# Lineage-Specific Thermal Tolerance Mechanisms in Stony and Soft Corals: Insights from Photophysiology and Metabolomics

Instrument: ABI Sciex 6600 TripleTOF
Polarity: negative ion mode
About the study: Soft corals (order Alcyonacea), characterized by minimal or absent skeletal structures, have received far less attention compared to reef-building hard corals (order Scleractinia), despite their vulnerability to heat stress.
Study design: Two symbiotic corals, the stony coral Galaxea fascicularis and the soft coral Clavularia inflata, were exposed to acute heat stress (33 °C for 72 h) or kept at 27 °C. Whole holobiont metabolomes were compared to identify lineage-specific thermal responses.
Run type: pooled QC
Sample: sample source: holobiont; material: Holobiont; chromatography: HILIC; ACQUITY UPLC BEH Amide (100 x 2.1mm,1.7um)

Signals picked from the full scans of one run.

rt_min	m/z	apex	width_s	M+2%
5.87	106.041	7.3e6	19	-
5.87	79.030	6.0e6	38	-
5.87	81.046	6.4e5	7	-
5.87	260.078	6.2e5	17	-
5.88	99.020	1.0e7	32	-
5.88	149.072	8.9e6	5	-
5.88	509.188	2.1e6	3	-
5.88	525.161	2.0e6	3	-
5.88	122.036	1.9e6	30	-
5.88	105.046	1.7e6	19	-
5.88	167.083	1.4e6	5	-
5.88	225.008	1.0e6	3	-
5.88	599.117	9.9e5	3	-
5.88	341.065	8.6e5	5	-
5.88	341.077	8.0e5	4	-
5.88	242.067	6.1e5	17	-
5.90	149.995	7.6e6	19	-
5.90	145.014	4.3e6	5	-
5.90	101.024	3.9e6	6	-
5.90	325.102	2.8e6	5	-
5.90	325.089	2.5e6	5	17
5.90	225.088	2.2e6	4	-
5.90	120.009	1.2e6	3	-
5.90	407.092	8.5e5	5	-
5.90	423.066	8.2e5	5	-
5.90	73.041	7.4e5	181	-
5.90	166.051	7.1e5	4	-
5.90	308.089	5.9e5	4	-
5.91	85.030	1.3e6	5	-
5.92	129.019	2.0e6	11	-
5.92	269.114	1.1e6	3	-
5.93	130.051	1.1e6	8	-
5.94	193.072	5.7e6	3	-
5.94	486.250	8.8e5	3	-
5.94	125.025	7.4e5	4	-
5.95	175.061	1.3e6	5	-
5.95	359.015	1.2e6	10	-
5.95	205.036	8.4e5	3	-
5.95	176.093	8.0e5	17	-
5.95	187.026	6.2e5	7	-
5.96	161.046	3.2e6	5	-
5.96	343.037	6.6e5	9	-
5.96	99.045	6.2e5	4	-
5.98	205.000	1.8e6	17	-
5.98	401.130	8.9e5	3	-
5.98	423.115	7.2e5	4	-
5.98	286.087	6.4e5	6	-
5.99	106.041	6.7e6	10	-
5.99	404.105	4.5e6	3	-
5.99	377.086	4.2e6	3	-
5.99	379.082	1.4e6	3	-
5.99	134.895	1.2e6	3	-
5.99	224.033	1.2e6	3	-
5.99	236.990	9.4e5	13	-
6.01	116.929	5.6e6	7	-
6.02	503.162	2.2e6	3	-
6.04	179.056	7.9e5	13	-
6.05	194.906	7.7e6	10	-
6.05	149.995	6.6e6	10	-
6.05	195.906	1.1e6	10	-
6.05	117.929	8.3e5	12	-
6.06	91.030	8.5e6	4	-
6.06	116.929	7.1e6	4	-
6.06	171.041	9.5e5	7	-
6.06	381.009	6.1e5	14	-
6.07	141.017	9.1e6	3	-
6.07	191.020	3.3e6	3	-
6.07	145.014	2.6e6	3	-
6.07	74.025	1.1e6	186	-
6.07	195.051	1.0e6	20	-
6.07	118.051	7.6e5	3	-
6.07	174.041	6.5e5	9	-
6.08	154.947	1.6e6	9	-
6.08	156.103	1.0e6	3	-
6.08	172.098	9.6e5	3	-
6.09	282.096	3.4e6	3	-
6.09	304.078	7.3e5	3	-
6.13	204.971	4.0e6	11	-
6.13	270.943	1.1e6	10	-
6.13	162.960	1.0e6	5	-
6.13	213.971	8.3e5	3	-
6.13	392.938	7.8e5	10	-
6.14	434.949	4.7e6	9	-
6.14	516.952	4.5e6	9	-
6.14	556.944	2.2e6	9	-
6.14	662.909	1.2e6	8	-
6.14	875.846	1.2e6	8	-
6.14	474.941	1.1e6	9	-
6.14	310.935	6.3e5	3	-
6.15	728.881	2.2e6	8	-
6.15	451.984	1.3e6	9	-
6.15	264.016	9.3e5	7	-
6.15	190.010	8.5e5	8	-
6.15	81.991	7.4e5	3	-
6.16	757.902	4.2e6	7	-
6.16	396.972	2.3e6	7	-
6.16	736.896	2.2e6	7	-
6.16	863.865	2.0e6	6	-
6.16	742.459	2.0e6	5	-
6.16	789.879	1.6e6	7	-
6.16	599.959	1.6e6	7	-
6.16	936.845	1.1e6	7	-
6.16	541.984	1.0e6	8	-
6.16	459.980	1.0e6	8	-
6.16	850.876	7.4e5	8	-
6.17	638.948	4.3e6	8	-
6.17	810.884	4.2e6	7	-
6.17	750.980	3.8e6	5	-
6.17	945.869	2.7e6	5	-
6.17	912.883	2.5e6	6	-
6.17	1068.873	2.3e6	5	-
6.17	830.880	2.2e6	7	-
6.17	881.408	2.2e6	7	-
6.17	957.849	2.0e6	6	-
6.17	791.982	2.0e6	5	-
6.17	819.403	1.9e6	5	-
6.17	848.423	1.7e6	5	-
6.17	179.056	1.7e6	6	-
6.17	942.407	1.3e6	5	-
6.17	1057.396	1.3e6	7	-
6.17	1124.816	1.3e6	5	-
6.17	913.384	1.3e6	5	-
6.17	1133.834	1.2e6	5	-
6.17	1022.812	1.2e6	8	-
6.17	295.974	1.2e6	9	-
6.17	587.477	1.2e6	6	-
6.17	1016.393	1.2e6	4	-
6.17	314.969	1.1e6	9	-
6.17	1010.831	1.1e6	7	-
6.17	995.389	9.7e5	7	-
6.17	895.844	9.6e5	7	-
6.17	619.020	9.1e5	5	-
6.17	600.026	7.7e5	6	-
6.17	905.368	7.1e5	7	-
6.17	475.975	6.9e5	7	-
6.17	643.980	6.4e5	4	-
6.18	591.025	1.3e7	5	-
6.18	903.006	1.1e7	5	-
6.18	127.001	1.0e7	8	-
6.18	950.928	1.0e7	5	12
6.18	704.919	8.3e6	7	-
6.18	368.977	8.0e6	9	-
6.18	1008.970	7.8e6	5	-
6.18	860.995	7.8e6	5	-
6.18	700.955	7.7e6	5	-
6.18	712.935	6.6e6	5	-
6.18	745.920	6.0e6	5	-
6.18	847.920	5.9e6	4	-
6.18	659.953	5.6e6	5	-
6.18	709.979	5.4e6	5	-
6.18	806.919	5.4e6	5	-
6.18	1056.892	5.2e6	5	-
6.18	798.903	5.2e6	5	-
6.18	856.945	5.1e6	5	-
6.18	651.938	5.0e6	7	-
6.18	909.926	4.9e6	5	-
6.18	671.934	4.1e6	6	-
6.18	373.011	4.1e6	7	-
6.18	990.921	4.1e6	5	-
6.18	835.940	4.0e6	5	-
6.18	1114.934	3.8e6	4	-
6.18	851.885	3.7e6	5	-
6.18	998.851	3.6e6	5	-
6.18	724.916	3.6e6	6	-
6.18	291.007	3.4e6	7	-
6.18	1072.924	3.3e6	5	-
6.18	1048.962	3.2e6	5	-
6.18	681.460	3.1e6	5	-
6.18	929.924	3.0e6	3	-
6.18	640.458	2.9e6	5	-
6.18	683.914	2.9e6	7	-
6.18	816.444	2.9e6	4	-
6.18	557.953	2.8e6	5	-
6.18	904.867	2.7e6	5	-
6.18	804.465	2.5e6	5	-
6.18	713.437	2.5e6	4	-
6.18	982.906	2.5e6	5	-
6.18	826.914	2.5e6	7	-
6.18	941.905	2.4e6	5	-
6.18	795.440	2.3e6	3	-
6.18	1044.911	2.3e6	3	-
6.18	701.457	2.2e6	5	-
6.18	754.440	2.2e6	4	-
6.18	710.481	2.1e6	4	-
6.18	660.455	2.1e6	5	-
6.18	628.477	2.1e6	5	-
6.18	1097.894	2.0e6	4	-
6.18	970.926	2.0e6	5	-
6.18	746.422	2.0e6	6	-
6.18	965.864	2.0e6	5	-
6.18	934.390	1.8e6	5	-
6.18	869.427	1.8e6	5	-
6.18	1063.813	1.7e6	6	-
6.18	770.978	1.7e6	4	-
6.18	917.943	1.7e6	4	-
6.18	783.460	1.7e6	5	-
6.18	922.410	1.6e6	5	-
6.18	648.474	1.6e6	4	-
6.18	836.441	1.6e6	5	-
6.18	932.879	1.6e6	7	-
6.18	1014.882	1.6e6	7	-
6.18	577.950	1.6e6	5	-
6.18	845.466	1.6e6	5	-
6.18	799.404	1.5e6	5	-
6.18	1035.888	1.5e6	6	-
6.18	1121.856	1.5e6	4	-
6.18	744.912	1.4e6	8	-
6.18	893.389	1.4e6	6	-
6.18	1028.373	1.4e6	5	-
6.18	725.418	1.3e6	6	-
6.18	209.004	1.2e6	7	-
6.18	1154.929	1.2e6	5	-
6.18	992.432	1.1e6	3	-
6.18	331.000	1.0e6	9	-
6.18	1059.848	1.0e6	5	-
6.18	540.913	1.0e6	9	-
6.18	1069.375	9.7e5	4	-
6.18	966.371	9.6e5	5	-
6.18	1150.878	9.5e5	3	-
6.18	634.897	9.3e5	7	-
6.18	842.860	8.7e5	8	-
6.18	748.947	8.4e5	7	-
6.18	619.454	8.3e5	6	-
6.18	393.972	8.3e5	8	-
6.18	717.401	7.7e5	7	-
6.18	831.383	7.6e5	7	-
6.18	707.876	6.6e5	7	-
6.19	778.992	1.4e7	5	7
6.19	450.980	1.3e7	8	-
6.19	598.955	1.3e7	8	-
6.19	926.967	1.3e7	5	-
6.19	868.925	1.2e7	5	-
6.19	263.013	1.2e7	8	-
6.19	786.923	1.1e7	6	-
6.19	721.958	9.6e6	5	-
6.19	639.956	8.7e6	5	-
6.19	733.940	8.6e6	5	-
6.19	774.942	7.6e6	5	-
6.19	884.956	7.5e6	6	-
6.19	827.923	7.3e6	5	-
6.19	803.960	7.1e6	4	-
6.19	802.954	7.0e6	7	-
6.19	753.937	6.9e6	5	-
6.19	692.939	6.9e6	5	-
6.19	627.976	6.7e6	5	-
6.19	794.938	6.4e6	5	-
6.19	974.889	6.4e6	5	-
6.19	815.943	6.4e6	5	-
6.19	892.886	6.3e6	5	-
6.19	1032.932	6.2e6	5	-
6.19	720.951	5.9e6	7	-
6.19	741.956	5.8e6	5	-
6.19	839.904	5.4e6	5	-
6.19	966.960	5.0e6	5	-
6.19	688.974	4.8e6	5	-
6.19	715.039	4.6e6	5	-
6.19	765.917	4.5e6	5	-
6.19	586.975	4.3e6	5	-
6.19	897.946	4.3e6	4	-
6.19	908.918	4.2e6	5	-
6.19	880.906	4.1e6	5	-
6.19	618.952	4.1e6	6	-
6.19	354.016	4.0e6	7	-
6.19	921.908	4.0e6	5	-
6.19	782.958	3.9e6	5	-
6.19	933.888	3.7e6	5	-
6.19	172.958	3.7e6	5	-
6.19	606.971	3.7e6	5	-
6.19	888.922	3.6e6	5	-
6.19	1090.973	3.5e6	5	-
6.19	985.008	3.4e6	5	-
6.19	859.902	3.4e6	5	-
6.19	729.977	3.3e6	4	-
6.19	622.916	3.1e6	8	-
6.19	1138.896	3.1e6	5	-
6.19	663.917	3.1e6	7	-
6.19	942.998	3.1e6	5	-
6.19	108.007	3.1e6	9	-
6.19	722.461	3.1e6	5	-
6.19	734.442	3.1e6	5	-
6.19	716.900	3.0e6	7	-
6.19	775.443	2.9e6	5	-
6.19	962.909	2.9e6	5	-
6.19	1080.855	2.8e6	6	-
6.19	1015.890	2.7e6	5	-
6.19	763.463	2.7e6	5	-
6.19	871.881	2.7e6	5	-
6.19	1039.852	2.6e6	5	-
6.19	900.905	2.5e6	5	-
6.19	953.884	2.5e6	5	-
6.19	994.887	2.5e6	3	-
6.19	455.014	2.4e6	6	-
6.19	823.959	2.4e6	4	-
6.19	436.019	2.4e6	7	-
6.19	910.429	2.4e6	4	-
6.19	630.932	2.3e6	7	-
6.19	938.948	2.3e6	5	-
6.19	1027.871	2.2e6	5	-
6.19	986.871	2.2e6	7	-
6.19	876.941	2.2e6	5	-
6.19	1003.910	2.2e6	4	-
6.19	669.479	2.2e6	5	-
6.19	807.421	2.2e6	6	-
6.19	154.947	2.1e6	5	-
6.19	545.973	2.1e6	5	-
6.19	73.000	2.0e6	5	-
6.19	1047.868	1.9e6	7	-
6.19	565.970	1.9e6	4	-
6.19	1162.857	1.9e6	5	-
6.19	1109.875	1.8e6	4	-
6.19	766.419	1.8e6	5	-
6.19	652.440	1.8e6	5	-
6.19	883.862	1.8e6	6	-
6.19	898.448	1.7e6	4	-
6.19	724.983	1.7e6	7	-
6.19	832.984	1.7e6	5	-
6.19	1145.817	1.6e6	5	-
6.19	979.949	1.6e6	5	-
6.19	695.895	1.6e6	7	-
6.19	689.476	1.6e6	5	-
6.19	1006.864	1.6e6	5	-
6.19	975.392	1.6e6	4	-
6.19	889.425	1.6e6	6	-
6.19	518.022	1.5e6	5	-
6.19	801.859	1.5e6	6	-
6.19	537.017	1.4e6	5	-
6.19	758.404	1.4e6	6	-
6.19	860.403	1.4e6	7	-
6.19	983.409	1.4e6	4	-
6.19	1096.886	1.3e6	5	-
6.19	977.847	1.3e6	5	-
6.19	1100.851	1.3e6	3	-
6.19	987.371	1.3e6	7	-
6.19	705.989	1.3e6	6	-
6.19	1018.848	1.2e6	7	-
6.19	969.830	1.2e6	7	-
6.19	1085.913	1.2e6	4	-
6.19	1040.354	1.1e6	5	-
6.19	557.979	1.1e6	5	-
6.19	951.431	1.1e6	5	-
6.19	1088.869	1.1e6	5	-
6.19	599.457	1.1e6	6	-
6.19	534.016	1.1e6	5	-
6.19	806.987	1.1e6	6	-
6.19	167.008	1.1e6	6	-
6.19	82.112	1.0e6	5	-
6.19	206.005	1.0e6	5	-
6.19	1083.810	1.0e6	7	-
6.19	288.008	1.0e6	6	-
6.19	1051.834	9.5e5	7	-
6.19	452.014	9.3e5	7	-
6.19	600.969	8.9e5	7	-
6.19	946.370	8.5e5	6	-
6.19	1116.796	8.2e5	8	-
6.19	1067.012	7.8e5	4	-
6.19	463.013	7.7e5	10	-
6.19	687.879	7.0e5	5	-
6.19	77.444	6.9e5	4	-
6.19	75.663	6.8e5	6	-
6.19	737.400	6.7e5	7	-
6.20	668.978	6.4e6	5	-
6.20	647.973	5.2e6	5	-
6.20	818.901	3.9e6	5	-
6.20	127.997	3.6e6	8	-
6.20	828.425	3.4e6	5	-
6.20	777.898	3.2e6	6	-
6.20	1104.815	2.4e6	5	-
6.20	642.982	2.3e6	6	-
6.20	560.979	2.3e6	7	-
6.20	272.013	2.2e6	7	-
6.20	787.424	2.2e6	5	-
6.20	840.406	2.1e6	5	-
6.20	370.011	2.1e6	6	-
6.20	569.934	2.0e6	6	-
6.20	916.847	2.0e6	8	-
6.20	478.975	1.9e6	7	-
6.20	1092.835	1.8e6	5	-
6.20	642.912	1.6e6	7	-
6.20	924.864	1.6e6	7	-
6.20	673.028	1.6e6	5	-
6.20	675.898	1.6e6	7	-
6.20	822.865	1.5e6	7	-
6.20	730.478	1.4e6	5	-
6.20	930.427	1.2e6	3	-
6.20	623.987	1.2e6	7	-
6.20	705.421	1.2e6	6	-
6.20	377.977	1.2e6	9	-
6.20	781.862	1.0e6	8	-
6.20	811.385	8.0e5	7	-
6.20	311.969	8.0e5	9	-
6.20	854.841	7.2e5	9	-
6.20	1038.845	6.3e5	7	-
6.22	610.936	2.7e6	7	-
6.22	122.022	1.9e6	11	-
6.22	769.881	1.8e6	7	-
6.22	748.877	1.1e6	7	-
6.22	664.420	1.1e6	5	-
6.22	940.809	9.8e5	9	-
6.22	852.387	9.2e5	7	-
6.23	286.974	5.8e6	10	-
